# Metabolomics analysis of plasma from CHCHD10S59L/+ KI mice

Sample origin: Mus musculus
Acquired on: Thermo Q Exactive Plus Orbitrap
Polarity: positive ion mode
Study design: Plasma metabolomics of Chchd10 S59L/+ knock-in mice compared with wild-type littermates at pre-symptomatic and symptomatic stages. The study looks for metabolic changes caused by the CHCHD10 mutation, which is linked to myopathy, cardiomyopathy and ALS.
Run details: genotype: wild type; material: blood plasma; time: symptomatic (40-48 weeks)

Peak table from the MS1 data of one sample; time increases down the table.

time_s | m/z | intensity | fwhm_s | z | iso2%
126 | 534.330 | 5.1e5 | 7 | - | -
126 | 417.258 | 4.8e5 | 5 | 1 | -
126 | 499.293 | 3.8e5 | 7 | - | -
126 | 151.061 | 3.5e5 | 2 | - | -
126 | 124.087 | 4.4e5 | 24 | - | -
126 | 261.132 | 3.9e5 | 6 | - | -
127 | 160.097 | 1.1e6 | 10 | - | -
127 | 533.327 | 1.7e6 | 9 | - | -
127 | 498.290 | 1.4e6 | 9 | - | -
127 | 254.148 | 1.1e6 | 9 | - | -
127 | 516.300 | 1.0e6 | 9 | 1 | -
127 | 251.067 | 7.4e5 | 11 | 1 | -
127 | 129.066 | 7.2e5 | 6 | - | -
127 | 89.060 | 6.3e5 | 7 | - | -
127 | 151.097 | 4.5e5 | 16 | - | -
127 | 216.161 | 3.8e5 | 3 | - | -
127 | 133.086 | 1.1e6 | 7 | - | -
127 | 163.076 | 5.9e5 | 11 | - | -
127 | 151.062 | 4.0e5 | 2 | - | -
127 | 217.192 | 3.1e5 | 16 | - | -
128 | 136.112 | 1.8e6 | 4 | - | -
128 | 171.123 | 3.7e5 | 3 | - | -
128 | 225.160 | 5.3e5 | 26 | 1 | -
128 | 462.269 | 4.1e5 | 8 | - | -
128 | 265.101 | 7.2e5 | 10 | - | -
128 | 177.113 | 5.1e5 | 7 | - | -
128 | 377.227 | 4.2e5 | 4 | - | -
128 | 142.087 | 3.3e5 | 7 | - | -
129 | 199.108 | 3.2e5 | 15 | - | -
129 | 70.066 | 5.3e5 | 28 | - | -
129 | 216.124 | 5.0e5 | 4 | - | -
129 | 347.198 | 3.0e5 | 5 | 1 | -
129 | 251.122 | 3.0e5 | 5 | - | -
129 | 115.051 | 5.3e5 | 6 | - | -
129 | 150.055 | 3.9e5 | 8 | - | -
129 | 273.182 | 3.7e5 | 8 | - | -
129 | 168.066 | 3.2e5 | 11 | - | -
129 | 301.177 | 2.4e6 | 6 | 1 | -
129 | 204.069 | 1.0e6 | 4 | - | -
129 | 346.235 | 4.1e5 | 6 | - | -
130 | 326.379 | 4.4e5 | 3 | 1 | -
130 | 261.181 | 3.0e5 | 3 | - | -
130 | 187.145 | 5.3e5 | 8 | - | -
130 | 266.114 | 2.2e6 | 4 | 1 | -
130 | 151.062 | 5.3e5 | 3 | - | -
131 | 377.207 | 8.6e5 | 6 | - | -
131 | 299.197 | 6.7e5 | 5 | - | -
131 | 291.065 | 3.4e5 | 10 | - | -
132 | 442.292 | 1.6e6 | 6 | 1 | -
132 | 151.062 | 5.8e5 | 4 | - | -
132 | 159.102 | 4.5e5 | 7 | - | -
132 | 97.065 | 2.5e6 | 7 | - | -
132 | 378.165 | 9.3e5 | 6 | 1 | -
133 | 174.055 | 8.9e5 | 22 | - | -
133 | 304.285 | 2.2e6 | 12 | 1 | -
133 | 108.045 | 1.2e6 | 6 | - | -
133 | 514.285 | 4.3e5 | 11 | - | -
133 | 403.206 | 3.4e5 | 5 | - | -
134 | 100.040 | 5.0e5 | 6 | - | -
134 | 177.066 | 9.7e5 | 6 | - | -
134 | 531.311 | 3.9e5 | 9 | - | -
135 | 417.222 | 9.9e5 | 7 | 1 | -
135 | 219.077 | 6.8e5 | 6 | - | -
135 | 368.426 | 5.1e5 | 5 | - | -
135 | 141.111 | 4.2e5 | 2 | - | -
135 | 389.227 | 3.4e5 | 5 | - | -
135 | 391.206 | 7.0e5 | 7 | - | -
135 | 158.154 | 7.3e5 | 25 | - | -
136 | 430.225 | 5.9e5 | 8 | - | -
136 | 431.238 | 1.2e6 | 7 | 1 | -
136 | 123.081 | 7.7e5 | 13 | - | -
136 | 358.215 | 6.2e5 | 9 | - | -
136 | 109.032 | 3.7e5 | 5 | - | -
136 | 377.228 | 3.7e5 | 4 | - | -
137 | 429.222 | 2.1e6 | 9 | - | -
137 | 95.086 | 1.4e6 | 22 | 1 | -
137 | 183.113 | 2.2e6 | 8 | 1 | -
137 | 207.150 | 7.1e5 | 10 | - | -
137 | 185.165 | 5.8e5 | 6 | 1 | -
137 | 402.271 | 8.6e5 | 5 | 1 | -
137 | 112.113 | 7.4e5 | 7 | - | -
137 | 181.098 | 3.5e5 | 5 | - | -
137 | 381.200 | 3.3e5 | 7 | - | -
138 | 88.076 | 1.7e6 | 24 | - | -
138 | 130.159 | 4.2e5 | 22 | - | -
138 | 287.197 | 3.1e5 | 3 | - | -
139 | 416.148 | 3.4e5 | 6 | - | -
139 | 575.505 | 3.1e5 | 20 | 1 | -
139 | 380.198 | 1.9e6 | 9 | - | -
139 | 259.166 | 1.6e6 | 6 | - | -
139 | 423.432 | 5.9e5 | 6 | 1 | -
139 | 88.076 | 1.5e6 | 3 | 1 | -
139 | 298.166 | 3.4e5 | 6 | - | -
140 | 441.228 | 5.0e5 | 4 | 1 | 35
140 | 139.123 | 5.6e5 | 28 | - | -
140 | 173.129 | 3.9e5 | 4 | - | -
140 | 363.184 | 5.9e5 | 3 | 1 | 39
140 | 128.062 | 4.5e5 | 2 | - | -
140 | 271.202 | 1.3e6 | 13 | - | -
140 | 166.087 | 1.1e6 | 14 | - | -
140 | 580.290 | 6.7e5 | 3 | 1 | 30
140 | 516.363 | 4.1e5 | 5 | - | -
140 | 167.044 | 3.1e5 | 1 | - | -
141 | 423.217 | 8.1e5 | 3 | 1 | -
141 | 128.016 | 1.0e6 | 10 | - | -
141 | 165.047 | 9.2e5 | 9 | - | -
141 | 165.028 | 7.8e5 | 8 | 1 | -
141 | 254.187 | 4.9e5 | 10 | - | -
141 | 435.396 | 3.5e5 | 14 | - | -
141 | 286.221 | 3.0e5 | 3 | - | -
141 | 639.189 | 4.7e5 | 3 | 1 | 59
141 | 437.232 | 3.7e5 | 4 | - | -
141 | 445.253 | 3.4e5 | 1 | - | -
141 | 116.062 | 3.3e5 | 5 | - | -
141 | 356.255 | 3.1e5 | 8 | - | -
141 | 189.047 | 2.4e6 | 10 | - | -
141 | 151.031 | 6.1e5 | 3 | - | -
141 | 128.062 | 5.8e5 | 4 | - | -
141 | 129.070 | 4.5e5 | 6 | - | -
141 | 133.086 | 3.6e5 | 5 | - | -
141 | 482.243 | 3.2e5 | 4 | - | -
141 | 177.113 | 3.0e5 | 4 | - | -
142 | 138.995 | 8.0e5 | 7 | - | -
142 | 324.181 | 3.7e5 | 4 | - | -
142 | 364.214 | 3.2e5 | 6 | - | -
142 | 138.011 | 3.0e5 | 8 | - | -
142 | 115.054 | 6.1e5 | 3 | - | -
142 | 153.070 | 4.7e5 | 8 | - | -
142 | 165.010 | 1.6e6 | 9 | 1 | 30
142 | 377.218 | 1.5e6 | 5 | - | -
142 | 88.076 | 1.4e6 | 5 | - | -
142 | 328.234 | 1.0e6 | 5 | 1 | -
142 | 191.044 | 6.8e5 | 9 | - | -
142 | 222.122 | 5.6e5 | 2 | - | -
142 | 230.248 | 3.8e5 | 5 | - | -
142 | 160.076 | 3.8e5 | 6 | - | -
142 | 190.050 | 3.5e5 | 7 | - | -
142 | 184.134 | 3.1e5 | 4 | - | -
142 | 154.078 | 2.9e5 | 7 | - | -
142 | 177.047 | 2.9e5 | 9 | - | -
142 | 83.061 | 1.8e6 | 10 | - | -
142 | 438.094 | 1.7e6 | 3 | 1 | 34
142 | 283.112 | 1.5e6 | 13 | - | -
142 | 363.211 | 1.2e6 | 5 | - | -
142 | 219.077 | 1.1e6 | 3 | - | -
142 | 398.101 | 9.8e5 | 5 | 1 | -
142 | 402.186 | 7.9e5 | 2 | - | -
142 | 267.132 | 6.7e5 | 2 | - | -
142 | 454.068 | 6.3e5 | 2 | - | -
142 | 236.138 | 4.6e5 | 3 | - | -
143 | 264.109 | 1.0e6 | 6 | - | -
143 | 182.063 | 7.0e5 | 8 | - | -
143 | 67.055 | 5.2e5 | 4 | - | -
143 | 264.121 | 4.9e5 | 2 | - | -
143 | 293.096 | 3.4e5 | 4 | - | -
143 | 166.042 | 2.1e6 | 10 | - | -
143 | 74.097 | 1.8e6 | 3 | - | -
143 | 237.087 | 1.3e6 | 3 | - | -
143 | 468.227 | 1.2e6 | 3 | 1 | 32
143 | 168.039 | 6.8e5 | 10 | - | -
143 | 419.238 | 5.7e5 | 2 | 1 | -
143 | 240.097 | 3.8e5 | 11 | - | -
143 | 241.082 | 7.4e5 | 3 | - | -
143 | 314.197 | 6.1e5 | 7 | - | -
143 | 152.057 | 3.6e5 | 4 | - | -
144 | 287.161 | 5.4e5 | 5 | - | -
144 | 72.082 | 4.0e5 | 18 | - | -
144 | 326.135 | 3.7e5 | 3 | - | -
144 | 196.134 | 3.6e5 | 10 | - | -
144 | 120.081 | 3.2e5 | 9 | - | -
144 | 400.098 | 3.0e5 | 7 | - | -
144 | 180.066 | 2.5e6 | 9 | - | -
144 | 163.031 | 2.4e6 | 10 | 1 | -
144 | 166.073 | 1.4e6 | 5 | - | -
144 | 151.116 | 6.9e5 | 22 | - | -
144 | 430.128 | 6.1e5 | 7 | - | -
144 | 115.054 | 5.7e5 | 6 | - | -
144 | 378.165 | 5.5e5 | 7 | 1 | -
144 | 276.109 | 5.0e5 | 3 | - | -
144 | 305.158 | 4.8e5 | 4 | - | -
144 | 144.982 | 4.7e5 | 7 | - | -
144 | 284.150 | 3.1e5 | 5 | - | -
144 | 151.112 | 2.9e5 | 3 | - | -
144 | 298.116 | 8.9e5 | 7 | - | -
144 | 228.088 | 8.0e5 | 9 | - | -
144 | 228.123 | 6.3e5 | 3 | - | -
144 | 246.134 | 5.1e5 | 7 | - | -
144 | 275.994 | 3.8e5 | 13 | - | -
144 | 200.128 | 3.1e5 | 4 | - | -
144 | 230.139 | 1.0e6 | 8 | - | -
144 | 141.010 | 5.9e5 | 10 | - | -
144 | 403.206 | 5.5e5 | 6 | - | -
144 | 138.092 | 3.7e5 | 6 | - | -
145 | 291.244 | 9.3e5 | 4 | - | -
145 | 257.114 | 6.7e5 | 7 | - | -
145 | 232.118 | 3.6e5 | 6 | - | -
145 | 295.166 | 3.1e5 | 4 | - | -
145 | 222.069 | 5.9e5 | 5 | - | -
145 | 217.061 | 7.1e5 | 5 | - | -
145 | 219.027 | 3.3e5 | 13 | - | -
146 | 162.055 | 3.9e5 | 6 | - | -
146 | 235.072 | 5.5e5 | 6 | - | -
146 | 315.192 | 1.6e6 | 6 | 1 | -
146 | 244.080 | 7.3e5 | 12 | - | -
146 | 233.983 | 4.5e5 | 15 | - | -
146 | 205.062 | 5.7e5 | 4 | 1 | -
147 | 279.092 | 1.2e6 | 8 | - | -
147 | 302.306 | 4.2e5 | 5 | - | -
147 | 204.057 | 7.2e5 | 12 | - | -
147 | 160.061 | 3.0e5 | 18 | - | -
148 | 395.401 | 6.2e5 | 5 | 1 | -
148 | 392.211 | 3.6e5 | 18 | - | -
148 | 223.995 | 3.4e5 | 6 | - | -
149 | 294.004 | 9.1e5 | 11 | - | -
149 | 97.029 | 1.4e6 | 9 | - | -
149 | 163.060 | 1.2e6 | 9 | - | -
149 | 115.054 | 3.0e5 | 4 | - | -
149 | 109.029 | 5.7e5 | 8 | - | -
150 | 361.195 | 7.6e5 | 7 | - | -
150 | 241.174 | 5.2e5 | 13 | - | -
150 | 414.047 | 2.9e5 | 10 | - | -
150 | 360.151 | 4.6e5 | 6 | - | -
150 | 69.034 | 4.0e5 | 8 | - | -
150 | 127.039 | 1.1e6 | 8 | 1 | -
151 | 410.052 | 6.3e5 | 12 | - | -
151 | 168.033 | 4.7e5 | 6 | - | -
152 | 83.061 | 1.5e6 | 3 | - | -
152 | 420.235 | 3.7e5 | 10 | - | -
153 | 126.022 | 6.9e5 | 7 | - | -
153 | 272.150 | 3.3e5 | 4 | - | -
153 | 137.046 | 1.8e6 | 7 | 1 | -
153 | 271.166 | 1.0e6 | 7 | 1 | -
153 | 365.107 | 3.8e5 | 8 | - | -
153 | 383.146 | 3.7e5 | 6 | - | -
153 | 223.145 | 5.3e5 | 13 | - | -
153 | 221.166 | 4.1e5 | 13 | - | -
153 | 466.177 | 3.9e5 | 12 | - | -
154 | 432.241 | 3.3e5 | 7 | - | -
155 | 431.238 | 1.2e6 | 9 | - | -
155 | 220.082 | 4.0e5 | 8 | - | -
155 | 449.150 | 3.9e5 | 13 | 1 | -
155 | 271.093 | 9.4e5 | 3 | 1 | -
155 | 217.082 | 8.6e5 | 4 | 1 | -
155 | 200.056 | 4.1e5 | 4 | - | -
155 | 429.113 | 3.9e5 | 6 | - | -
155 | 141.004 | 3.1e5 | 5 | - | -
155 | 154.050 | 3.0e5 | 8 | - | -
155 | 238.094 | 1.8e6 | 4 | 1 | -
155 | 258.182 | 1.7e6 | 12 | - | -
155 | 212.140 | 4.7e5 | 6 | - | -
155 | 142.050 | 3.4e5 | 12 | - | -
155 | 163.043 | 3.2e5 | 4 | - | -
155 | 295.141 | 3.2e5 | 4 | - | -
155 | 230.151 | 9.4e5 | 7 | 1 | -
155 | 181.053 | 7.5e5 | 5 | - | -
155 | 279.084 | 7.0e5 | 7 | - | -
155 | 130.050 | 4.4e5 | 5 | - | -
155 | 257.187 | 4.2e5 | 4 | - | -
155 | 210.149 | 3.8e5 | 7 | - | -
155 | 215.085 | 3.7e5 | 11 | - | -
155 | 143.118 | 3.5e5 | 7 | - | -
155 | 84.045 | 3.0e5 | 7 | - | -
156 | 228.124 | 3.3e5 | 10 | - | -
156 | 187.145 | 6.2e5 | 6 | - | -
156 | 213.124 | 2.9e5 | 7 | - | -
156 | 257.075 | 5.4e5 | 3 | - | -
157 | 224.079 | 8.4e5 | 4 | - | -
157 | 405.222 | 5.1e5 | 18 | 1 | -
157 | 398.266 | 4.1e5 | 9 | - | -
157 | 136.062 | 1.7e6 | 5 | 1 | -
157 | 364.122 | 3.9e5 | 3 | - | -
157 | 284.332 | 9.6e5 | 7 | 1 | -
157 | 428.219 | 9.0e5 | 6 | - | -
157 | 140.082 | 3.0e5 | 7 | - | -
158 | 112.051 | 9.7e5 | 8 | - | -
158 | 185.093 | 3.5e5 | 6 | - | -
158 | 312.131 | 3.2e5 | 6 | - | -
158 | 199.181 | 5.3e5 | 12 | 1 | -
158 | 74.097 | 2.4e6 | 32 | - | -
158 | 212.165 | 6.8e5 | 12 | - | -
158 | 238.165 | 3.4e5 | 8 | - | -
159 | 261.182 | 2.9e5 | 8 | - | -
159 | 163.087 | 1.0e6 | 11 | - | -
159 | 146.060 | 3.5e5 | 14 | - | -
161 | 447.233 | 7.3e5 | 21 | 1 | -
161 | 327.202 | 6.3e5 | 9 | 1 | -
161 | 139.076 | 3.3e5 | 9 | - | -
162 | 480.279 | 2.0e6 | 18 | - | -
162 | 295.133 | 2.0e6 | 10 | - | -
162 | 344.229 | 1.6e6 | 8 | 1 | -
162 | 130.159 | 1.5e6 | 18 | - | -
162 | 216.124 | 1.5e6 | 9 | 1 | -
162 | 156.102 | 1.1e6 | 9 | - | -
162 | 204.087 | 9.5e5 | 14 | - | -
162 | 393.222 | 3.2e5 | 17 | - | -
162 | 222.098 | 3.1e5 | 14 | - | -
163 | 169.076 | 1.3e6 | 15 | - | -
163 | 368.354 | 1.2e6 | 7 | 1 | -
163 | 402.359 | 3.8e5 | 6 | 1 | -
163 | 138.055 | 5.0e5 | 12 | - | -
163 | 186.077 | 4.0e5 | 14 | - | -
163 | 283.166 | 3.1e5 | 12 | - | -
164 | 499.293 | 7.3e5 | 17 | - | -
165 | 314.197 | 3.4e5 | 13 | - | -
166 | 244.191 | 3.2e5 | 13 | - | -
167 | 301.177 | 7.9e5 | 6 | 1 | -
167 | 231.135 | 4.8e5 | 4 | - | -
168 | 184.097 | 3.0e5 | 4 | - | -
168 | 395.401 | 3.2e5 | 14 | 1 | -
168 | 223.093 | 7.4e5 | 7 | - | -
168 | 463.272 | 4.8e5 | 16 | - | -
169 | 83.061 | 1.4e6 | 29 | - | -
169 | 154.054 | 3.0e5 | 4 | - | -
169 | 427.118 | 5.7e5 | 8 | - | -
169 | 226.155 | 5.4e5 | 11 | - | -
169 | 268.151 | 3.1e5 | 6 | - | -
170 | 237.106 | 7.5e5 | 14 | - | -
170 | 244.166 | 3.6e5 | 10 | - | -
171 | 128.063 | 3.5e5 | 12 | - | -
171 | 181.042 | 5.0e5 | 11 | 1 | 30
171 | 72.045 | 4.2e5 | 10 | - | -
172 | 163.031 | 1.3e6 | 11 | - | -
172 | 225.050 | 1.2e6 | 19 | - | -
172 | 625.521 | 7.7e5 | 8 | 1 | -
172 | 498.290 | 2.4e6 | 17 | - | -
172 | 462.269 | 1.8e6 | 16 | - | -
173 | 481.283 | 6.0e5 | 17 | - | -
173 | 165.028 | 4.4e5 | 11 | - | -
173 | 389.191 | 9.7e5 | 24 | - | -
173 | 561.359 | 8.4e5 | 16 | 1 | -
173 | 375.175 | 4.9e5 | 15 | - | -
173 | 535.333 | 3.0e5 | 16 | - | -
174 | 387.175 | 7.2e5 | 18 | - | -
174 | 235.093 | 3.5e5 | 12 | - | -
174 | 372.200 | 5.5e5 | 8 | - | -
174 | 335.170 | 3.0e5 | 17 | - | -
176 | 109.102 | 9.3e5 | 8 | - | -
176 | 112.051 | 1.0e6 | 8 | - | -
176 | 335.160 | 7.1e5 | 19 | - | -
176 | 176.071 | 8.8e5 | 13 | - | -
177 | 256.074 | 7.4e5 | 12 | - | -
177 | 150.055 | 3.1e5 | 4 | - | -
178 | 275.161 | 1.8e6 | 5 | 1 | -
178 | 217.119 | 6.9e5 | 5 | - | -
178 | 221.129 | 3.6e5 | 9 | - | -
179 | 599.505 | 1.6e6 | 9 | 1 | -
179 | 564.303 | 3.8e5 | 13 | - | -
180 | 166.073 | 1.4e6 | 7 | - | -
180 | 562.306 | 1.1e6 | 17 | - | -
181 | 165.103 | 4.8e5 | 9 | - | -
181 | 88.076 | 2.0e6 | 39 | - | -
181 | 238.144 | 3.8e5 | 6 | - | -
182 | 257.304 | 6.6e5 | 20 | - | -
182 | 115.055 | 1.1e6 | 4 | - | -
182 | 138.995 | 9.3e5 | 22 | - | -
182 | 149.101 | 6.4e5 | 64 | - | -
182 | 61.041 | 1.9e6 | 1 | - | -
182 | 207.039 | 1.4e6 | 9 | - | -
182 | 435.396 | 1.1e6 | 6 | 1 | -
182 | 111.045 | 6.4e5 | 8 | - | -
182 | 211.070 | 5.7e5 | 10 | - | -
182 | 139.123 | 5.1e5 | 34 | - | -
182 | 408.205 | 4.7e5 | 14 | - | -
182 | 397.256 | 3.7e5 | 8 | - | -
182 | 140.992 | 3.6e5 | 10 | - | -
182 | 591.270 | 2.9e5 | 6 | - | -
182 | 83.061 | 1.1e6 | 2 | - | -
182 | 301.140 | 3.3e5 | 5 | - | -
183 | 142.078 | 1.0e6 | 4 | - | -
183 | 228.097 | 3.4e5 | 11 | - | -
183 | 198.058 | 6.9e5 | 6 | - | -
183 | 141.070 | 5.6e5 | 4 | - | -
183 | 179.044 | 2.0e6 | 9 | 1 | -
183 | 61.041 | 1.9e6 | 2 | - | -
183 | 153.028 | 1.1e6 | 9 | - | -
183 | 190.050 | 8.5e5 | 10 | - | -
183 | 206.045 | 6.5e5 | 9 | - | -
184 | 117.070 | 8.2e5 | 5 | 1 | -
184 | 226.100 | 9.5e5 | 10 | - | -
184 | 179.026 | 3.8e5 | 21 | - | -
185 | 224.066 | 1.4e6 | 8 | - | -
185 | 327.192 | 5.2e5 | 7 | - | -
185 | 209.073 | 1.7e6 | 10 | - | -
185 | 61.041 | 1.7e6 | 1 | - | -
185 | 388.255 | 1.4e6 | 10 | - | -
185 | 244.083 | 3.8e5 | 8 | - | -
185 | 407.201 | 1.8e6 | 13 | - | -
185 | 202.108 | 1.1e6 | 9 | - | -
185 | 142.078 | 1.1e6 | 7 | - | -
185 | 603.536 | 9.3e5 | 9 | - | -
185 | 601.521 | 7.0e5 | 8 | - | -
185 | 238.193 | 3.8e5 | 5 | - | -
186 | 67.055 | 3.2e5 | 3 | - | -
186 | 84.045 | 3.8e5 | 4 | - | -
186 | 126.019 | 1.6e6 | 3 | - | -
186 | 228.269 | 7.3e5 | 16 | - | -
186 | 604.540 | 4.2e5 | 10 | - | -
187 | 130.050 | 1.2e6 | 4 | - | -
187 | 149.015 | 3.4e5 | 6 | - | -
187 | 116.062 | 7.3e5 | 7 | - | -
